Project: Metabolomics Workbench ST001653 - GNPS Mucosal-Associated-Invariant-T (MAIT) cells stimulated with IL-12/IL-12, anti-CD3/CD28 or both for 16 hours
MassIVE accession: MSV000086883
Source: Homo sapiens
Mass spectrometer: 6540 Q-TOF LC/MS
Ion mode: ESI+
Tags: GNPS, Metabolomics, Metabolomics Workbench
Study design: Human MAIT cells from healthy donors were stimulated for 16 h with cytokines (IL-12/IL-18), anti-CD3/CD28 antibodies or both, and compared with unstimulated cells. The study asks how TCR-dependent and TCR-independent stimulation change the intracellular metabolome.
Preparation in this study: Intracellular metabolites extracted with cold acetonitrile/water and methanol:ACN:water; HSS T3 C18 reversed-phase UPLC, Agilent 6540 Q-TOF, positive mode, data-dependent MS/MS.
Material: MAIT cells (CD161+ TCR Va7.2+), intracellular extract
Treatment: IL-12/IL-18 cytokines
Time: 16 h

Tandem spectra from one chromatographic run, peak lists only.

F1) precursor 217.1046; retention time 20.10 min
60.0037	341
60.0311	74
80.9480	480
89.0751	223
93.0681	999
93.1093	77
93.9606	89
99.0809	319
129.1654	189
195.0123	779
217.1034	864

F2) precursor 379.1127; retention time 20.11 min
90.9750	64
142.9382	462
151.1081	54
171.0596	52
194.1211	55
275.1225	154
311.1255	999
312.1298	205
364.2056	53

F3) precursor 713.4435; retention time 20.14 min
89.0566	10
101.0965	18
111.0400	17
115.0741	17
139.0715	19
173.0930	24
287.1634	11
372.2426	11
412.2328	15
441.0784	13
441.8191	19
592.6663	12
618.0223	10
619.3701	17
624.6744	17
679.3842	18
679.4150	16
680.3967	36
688.9001	11
692.0367	17
702.9028	12
713.4433	999

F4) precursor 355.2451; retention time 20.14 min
89.0557	18
90.9753	52
144.9338	16
183.0433	6
220.9409	46
227.0608	9
240.2357	38
253.2399	6
257.1425	20
268.8666	24
273.7306	14
292.2219	11
292.3093	7
325.2341	18
355.2448	999

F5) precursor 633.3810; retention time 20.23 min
73.0265	8
87.0433	13
87.0796	6
89.0603	8
188.0995	11
199.0943	8
226.9523	14
227.2006	10
307.2912	6
407.1897	11
491.3693	6
544.3299	7
589.3075	6
599.3315	8
599.8636	7
600.3644	10
612.0052	10
612.0384	9
613.0380	8
633.3810	999

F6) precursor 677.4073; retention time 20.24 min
69.0685	6
81.0278	10
87.0432	10
115.0735	7
189.1506	6
199.0878	8
227.1975	17
230.1464	8
263.1841	7
307.2635	6
375.2010	11
375.2355	7
443.2943	6
498.3158	7
582.6526	7
590.8419	7
598.3433	6
611.3309	6
645.4829	6
657.3920	16
657.7234	6
677.4062	999

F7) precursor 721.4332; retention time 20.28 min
101.1001	11
135.1146	10
160.1095	12
173.0960	9
226.9468	9
278.8066	13
355.1496	9
361.2728	18
364.2568	9
495.2402	20
583.5047	10
654.8423	13
662.0547	10
681.7410	9
687.4201	17
688.4166	10
691.4266	10
700.0836	19
700.4144	16
700.7576	36
704.5062	14
721.4330	999

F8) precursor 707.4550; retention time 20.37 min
707.4547	999

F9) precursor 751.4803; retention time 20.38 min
751.4807	999

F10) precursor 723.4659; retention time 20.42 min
67.0138	411
131.0847	185
203.1607	159
210.1158	209
226.0759	143
227.2031	182
233.7481	215
269.2262	399
302.1716	328
361.2730	999
362.2747	143
364.2561	488
365.1900	228
419.2597	141
437.2412	170
457.1082	166
637.6376	239
663.4256	351
679.3942	320
694.4010	173
700.7650	184
701.0880	339

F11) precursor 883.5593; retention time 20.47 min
158.9604	13
226.9472	6
258.0708	5
443.3045	5
450.1534	6
475.2822	8
613.1098	6
614.7972	14
681.1204	6
686.6177	6
698.4092	12
729.4429	6
749.1188	5
765.7896	7
768.4854	7
768.5228	6
828.5426	17
860.4657	6
864.0657	8
883.5580	999

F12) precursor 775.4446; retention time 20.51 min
194.1206	41
707.4536	999
708.4570	359

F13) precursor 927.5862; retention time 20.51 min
81.0285	29
87.0770	33
189.0869	17
193.0625	24
225.1812	20
226.9498	12
314.0916	7
349.2503	8
435.1665	24
656.8252	19
658.7973	16
726.8807	10
734.2530	10
793.7991	11
859.4653	7
859.5356	28
860.0930	12
860.1241	7
860.8890	8
880.5448	10
894.4625	20
927.5857	999

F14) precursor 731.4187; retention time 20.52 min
67.0148	59
68.0560	94
89.0589	101
133.0846	65
145.0895	60
147.1001	63
184.0728	61
289.1786	94
296.1593	91
317.0831	51
438.2196	74
597.2579	58
663.4271	999
664.4294	527
665.4355	106
698.3398	94
702.9366	55
710.0833	84
710.4061	80
711.1128	84
711.4337	56
712.4067	55

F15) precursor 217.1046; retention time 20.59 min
80.9474	724
80.9707	47
82.9450	999
82.9714	61
101.9017	70
122.0960	151
154.9140	206
177.1521	152

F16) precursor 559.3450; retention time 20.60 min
67.0159	71
81.0312	84
89.0601	73
101.0964	39
133.0849	37
208.1174	41
208.1420	44
226.9485	43
227.1998	41
245.1562	35
328.1276	38
329.2049	43
330.2097	50
495.7907	47
538.3150	54
538.9753	36
539.3291	42
544.6559	47
544.9807	52
545.8173	52
557.8273	36
559.3434	999

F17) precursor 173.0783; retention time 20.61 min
69.0684	999
77.0403	559
89.0234	794
89.0396	147
91.9016	717
117.1292	74
143.0690	383
160.1149	171
173.0779	568

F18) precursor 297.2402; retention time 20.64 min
67.0527	999
67.0851	66
80.9465	289
89.0592	213
119.0829	345
169.1557	702
186.0861	609
210.0837	115
268.1549	300
268.1840	46
275.3126	79
297.2377	989

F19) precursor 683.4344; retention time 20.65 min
73.0276	149
101.0956	114
131.1030	125
177.1108	135
205.1066	121
215.1266	132
227.2013	302
260.1518	105
266.1761	132
359.1983	130
430.0849	133
475.7875	135
572.3488	141
641.3603	172
649.8920	105
650.9002	148
651.4057	190
660.4103	149
661.4061	234
662.3622	122
669.8747	169
683.4329	999

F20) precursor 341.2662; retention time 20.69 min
80.9471	167
80.9835	12
81.0686	43
87.0419	38
89.0600	167
93.0875	10
113.0567	71
113.0782	9
126.0237	13
171.8707	46
173.0720	30
217.1216	86
240.2330	39
310.3122	36
335.0166	7
341.2635	999

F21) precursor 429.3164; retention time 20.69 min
80.9483	68
83.0847	32
90.9763	157
150.1328	29
158.9616	31
189.1476	26
191.0307	37
220.9321	22
226.9507	72
257.1283	25
261.1258	29
302.1384	22
317.1337	40
370.3069	14
429.3163	999

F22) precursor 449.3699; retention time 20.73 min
74.0679	216
90.9742	244
126.0535	856
146.9101	180
176.9216	225
238.9588	137
241.2178	269
275.7825	165
277.0903	151
297.1789	135
301.1621	194
314.8519	204
325.3265	172
332.2878	187
346.3078	413
358.3095	183
360.3222	360
375.2874	206
391.3656	619
392.3639	194
433.2539	134
449.3697	999

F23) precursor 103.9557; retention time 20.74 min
60.0803	999
60.1154	69
77.0378	137
77.0470	62
92.2619	94

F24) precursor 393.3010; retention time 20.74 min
82.9434	283
90.9744	285
96.0408	223
103.0371	447
112.9065	157
195.1228	113
201.8580	408
204.8416	170
303.2158	352
322.3082	93
328.0234	70
334.2593	137
335.3040	338
335.7621	123
335.7915	53
335.8201	82
336.3086	125
337.1137	405
361.2312	470
361.2630	595
365.2340	347
393.3013	999

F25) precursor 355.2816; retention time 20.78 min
79.0524	249
90.9766	352
240.7765	16
241.2174	31
256.0497	22
267.1514	113
267.2020	20
272.1276	33
283.3515	34
306.3769	49
355.2808	999

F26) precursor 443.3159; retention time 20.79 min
71.0850	60
81.0709	31
87.0428	124
89.0622	60
90.9745	68
135.0800	45
148.1154	81
203.1637	121
227.1220	37
249.0686	65
252.8733	43
258.1935	79
261.0966	52
293.6993	52
343.2171	26
347.1427	30
357.3061	29
389.2498	41
401.2991	34
411.2537	30
411.2857	107
443.3204	999

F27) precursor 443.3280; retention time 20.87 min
73.0650	150
80.9477	93
87.0453	31
90.9764	31
122.0638	25
154.0517	61
162.1066	64
165.0874	78
174.0251	55
177.1084	129
257.0927	37
307.0099	46
345.2118	73
362.0318	33
399.0250	32
403.2256	80
412.2885	62
413.2858	58
443.3324	999

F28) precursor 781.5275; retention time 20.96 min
89.0589	7
184.0703	6
279.0394	5
280.1149	5
665.8189	6
754.7835	5
759.1440	5
772.1289	6
781.5262	999

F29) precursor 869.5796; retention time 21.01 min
67.0139	6
186.1203	12
203.1610	9
226.9465	9
327.9265	10
409.1484	6
430.9102	8
586.6886	5
650.3845	7
655.9553	10
675.5164	6
790.4878	8
806.8062	7
810.0745	7
835.0401	10
846.8505	21
848.5241	7
852.1851	10
869.5797	999

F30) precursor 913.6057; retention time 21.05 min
90.9792	11
105.1065	11
147.0980	25
215.1233	10
226.9501	22
247.1517	13
249.1527	18
265.9629	10
312.9000	12
323.2015	14
347.1700	11
671.3046	9
709.8846	19
802.8187	23
814.8929	12
818.5655	14
846.9796	12
853.5883	15
856.5092	9
885.5347	10
891.5507	24
913.6039	999

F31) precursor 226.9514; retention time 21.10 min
90.9751	999
123.0809	88
198.1115	335
208.0658	42

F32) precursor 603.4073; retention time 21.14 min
73.0649	27
81.0302	23
85.0646	33
87.0434	21
89.0597	48
101.0963	18
103.0732	22
115.0759	19
145.1215	49
167.0720	17
177.1110	19
265.9636	17
266.1536	16
332.2293	20
582.0125	33
582.6985	18
585.5283	21
586.3584	21
589.1061	20
589.6105	41
589.8622	30
603.4066	999

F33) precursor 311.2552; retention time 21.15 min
80.9481	623
90.9755	605
91.0578	131
97.0969	803
122.0573	275
122.0993	141
130.0529	728
130.1022	68
170.9977	379
176.9201	763
176.9684	66
197.0470	762
201.0414	340
219.1610	494
223.0889	512
234.0366	389
249.1444	290
274.7975	435
311.2575	999

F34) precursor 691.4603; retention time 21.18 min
82.9432	14
83.0843	14
89.0606	39
101.0939	16
145.1206	17
172.1066	19
177.1112	15
195.7798	18
277.8241	15
287.8340	17
641.4064	16
655.6632	17
659.1489	18
666.6306	14
669.7505	18
670.0729	18
670.4006	18
670.7584	18
671.0862	39
674.1552	16
677.6625	28
691.4608	999

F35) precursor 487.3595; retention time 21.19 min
62.0603	24
73.0287	23
80.9481	25
83.0859	21
89.0577	34
90.9770	33
103.0736	38
117.0913	29
161.0815	25
379.2387	36
447.2659	22
469.2824	18
487.3597	999

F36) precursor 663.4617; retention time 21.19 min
81.0322	45
87.0452	75
90.0635	42
117.0908	45
379.2668	46
495.2643	56
534.3293	51
551.3250	79
552.3249	77
607.3865	171
608.3912	102
609.3928	42
612.3875	39
612.7130	47
641.3993	148
641.7374	207
642.0718	69
642.4006	68
647.9007	93
648.1489	153
648.6538	42
663.4632	999

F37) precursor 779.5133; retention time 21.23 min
109.0990	24
133.0840	33
150.0938	41
216.1331	34
237.1082	25
303.1909	33
389.2445	28
463.1516	22
509.2457	24
585.8508	23
670.3950	26
707.4246	21
709.2961	31
720.1149	22
734.7981	35
745.4841	46
745.9811	61
758.1345	37
758.7994	49
759.1300	29
759.8040	62
779.5113	999

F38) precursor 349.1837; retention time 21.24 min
85.0644	75
98.9741	96
101.0619	154
123.0809	100
153.1271	91
153.1960	29
156.9782	68
199.0244	72
211.0963	33
216.2143	55
224.8803	169
224.9254	15
247.1707	54
251.1268	70
259.1638	105
267.1627	175
267.2354	10
277.2011	98
279.1628	51
310.1467	67
320.2260	106
349.1831	999

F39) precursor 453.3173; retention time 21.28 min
83.0849	50
146.9117	30
151.0694	63
172.8601	58
179.8838	39
198.0810	41
211.0905	60
218.0410	82
245.7976	46
271.1342	41
287.2013	24
299.1878	40
318.7892	100
334.7777	33
364.7888	52
387.2475	27
403.1756	35
408.7885	55
423.2710	26
432.7448	39
443.2222	25
453.3169	999

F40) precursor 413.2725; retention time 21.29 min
80.9479	286
89.0602	217
158.9650	428
159.0049	40
223.0378	164
224.1332	136
261.2529	71
261.7649	29
274.3184	90
295.1906	50
301.1430	83
302.1433	47
325.2527	39
341.2499	117
342.7982	30
357.7736	36
372.2294	83
373.1138	123
377.1870	129
384.2744	81
397.4392	27
413.2730	999

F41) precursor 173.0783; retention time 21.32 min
102.9580	616
137.1068	64
159.0996	999
161.0939	852

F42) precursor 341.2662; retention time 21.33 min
69.0726	334
69.0910	55
85.0662	25
89.0595	338
133.0855	228
155.1423	36
179.8960	260
179.9693	23
181.1032	221
181.1382	44
192.1083	331
240.2373	430
241.2344	174
265.1400	34
273.1780	253
283.2849	219
283.3217	25
341.2675	999

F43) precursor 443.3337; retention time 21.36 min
84.0872	9
85.1009	31
90.9769	89
91.0054	7
120.9636	18
143.1136	43
145.1221	22
178.9201	15
198.8615	10
240.8876	22
341.2463	20
411.2606	7
412.2380	12
427.1374	8
443.3328	999

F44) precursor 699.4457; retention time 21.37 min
87.0799	427
89.0596	844
101.0960	264
131.1062	283
179.1133	301
223.1346	258
225.1382	282
233.7835	349
252.1644	352
259.1742	274
443.7751	298
607.8579	287
676.0924	242
677.4560	265
683.9135	336
684.4181	640
684.6680	988
684.7338	441
684.9258	999
685.1718	394
685.4259	336
687.9318	298

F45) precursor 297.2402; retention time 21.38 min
72.0821	837
74.0951	646
82.9451	470
89.0586	811
135.0394	999
135.0614	203
135.0901	66
177.1241	52
244.1386	71
297.2418	798

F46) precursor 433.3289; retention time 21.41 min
67.0157	201
90.9763	67
155.0704	175
165.0128	159
217.0732	139
218.9151	53
246.3071	82
281.0487	47
281.1308	42
285.8509	37
287.1941	74
299.2236	148
315.2848	234
337.2044	93
337.2216	47
389.1445	69
389.3869	37
393.3703	51
401.9780	39
403.3106	53
410.2536	137
433.3284	999

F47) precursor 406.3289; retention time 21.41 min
71.0850	999
80.9464	178
90.9749	434
111.0434	353
117.0563	263
120.0879	382
129.9847	172
191.1044	644
231.1168	275
233.0659	300
249.9196	507
275.1612	300
295.1491	111
304.2239	226
345.2959	61
360.3353	474
361.3172	476
362.3121	147
370.3428	84
382.4475	73
389.2667	174
406.3254	298

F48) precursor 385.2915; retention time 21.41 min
71.0850	999
77.0174	198
105.9547	277
113.9841	74
138.9215	106
163.0745	710
184.8883	263
244.8930	91
295.1971	392

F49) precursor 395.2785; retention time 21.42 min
67.0526	559
85.9963	597
90.9756	433
93.9816	577
94.0145	65
123.0749	436
127.8815	400
127.9006	133
145.1191	999
149.1320	972
261.0983	651
290.0435	286
300.2271	130
313.1653	520
330.2459	591

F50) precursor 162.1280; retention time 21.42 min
92.0682	92
121.0856	165
122.0776	503
131.0626	999
131.0939	83
132.0820	245
146.0927	487
162.1266	341

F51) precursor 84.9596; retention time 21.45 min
64.5395	999

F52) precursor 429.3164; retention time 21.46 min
64.9774	194
80.9475	140
90.9760	999
91.0163	42
119.9668	44
158.9624	100
226.9487	181
239.0505	67
269.1370	79
275.0143	66
307.2638	73
311.2968	123
374.1628	50
429.3175	908

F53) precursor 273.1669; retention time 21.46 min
89.0776	231
89.1038	19
91.1022	17
116.0698	102
117.0759	36
121.0638	375
121.1272	16
139.0011	137
141.1694	64
212.1958	324
231.9255	94
273.1657	999

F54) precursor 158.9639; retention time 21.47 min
86.1218	92
86.3338	80
93.7887	50
146.0943	999
146.1313	91
146.4627	203

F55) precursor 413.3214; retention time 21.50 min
80.9466	46
89.0584	60
90.9757	106
156.9781	12
189.0129	27
206.7831	10
220.9319	27
301.1409	149
301.7972	26
321.2100	25
339.2868	99
367.1806	14
394.2343	9
396.4182	24
401.2029	65
413.3223	999

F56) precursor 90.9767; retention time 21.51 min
84.9453	999

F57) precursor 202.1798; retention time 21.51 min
85.0626	343
86.0944	346
102.0924	999
142.8156	236
202.1783	532

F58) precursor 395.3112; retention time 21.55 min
60.0521	245
71.0858	999
80.9452	83
82.9433	309
85.0616	384
85.0994	444
113.0588	501
123.1140	239
130.0055	334
137.0586	519
139.0050	548
161.9615	164
172.9926	186
182.9631	124
214.9207	52
251.0362	71
281.1779	103
319.1957	123
343.3395	68
366.7845	86
392.6799	66
395.3127	477

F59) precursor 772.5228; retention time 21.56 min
89.0606	245
101.0936	270
147.1035	125
164.0042	165
179.1131	294
184.0711	267
191.1296	171
265.9605	285
288.3166	187
289.1764	230
403.2325	216
620.4305	142
631.5045	128
707.2843	168
708.0773	253
721.7092	342
751.4713	159
752.4534	199
754.1391	220
758.2178	126
759.1261	224
772.5203	999

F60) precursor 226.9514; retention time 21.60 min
90.9765	999
91.0070	62
91.1292	82
95.0834	396
98.9564	233
148.1062	418
151.1457	417
151.1738	81
160.1225	392
184.0968	407
184.1552	55
185.1034	326

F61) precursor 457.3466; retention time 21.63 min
67.0529	30
89.0520	31
90.9762	24
128.1416	24
141.9060	22
170.1913	10
184.8900	51
185.8918	20
233.0908	31
242.9603	28
281.1666	19
304.7569	13
315.1536	17
321.1727	12
375.2107	36
425.3155	28
427.2868	30
457.3495	999

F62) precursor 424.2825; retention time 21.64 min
80.9468	276
87.0920	999
90.9758	763
95.0864	303
128.9531	327
133.0817	960
169.1965	415
179.0676	983
189.1527	269
215.8982	534
220.9370	223
238.8150	199
268.1504	401
288.9225	393
289.8146	171
307.2629	707
335.6824	171
344.1857	500
353.2616	337
392.2470	197
393.2242	479
400.4850	270

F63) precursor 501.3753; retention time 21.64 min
67.0146	97
87.0814	51
89.0590	95
90.9769	43
133.0861	43
145.1208	58
158.9680	43
305.1356	48
306.9340	51
327.2898	80
391.3501	41
401.9126	59
441.2567	63
452.2821	53
465.3663	39
471.7773	53
480.5801	41
485.9502	52
493.6870	54
496.8042	50
501.3750	999
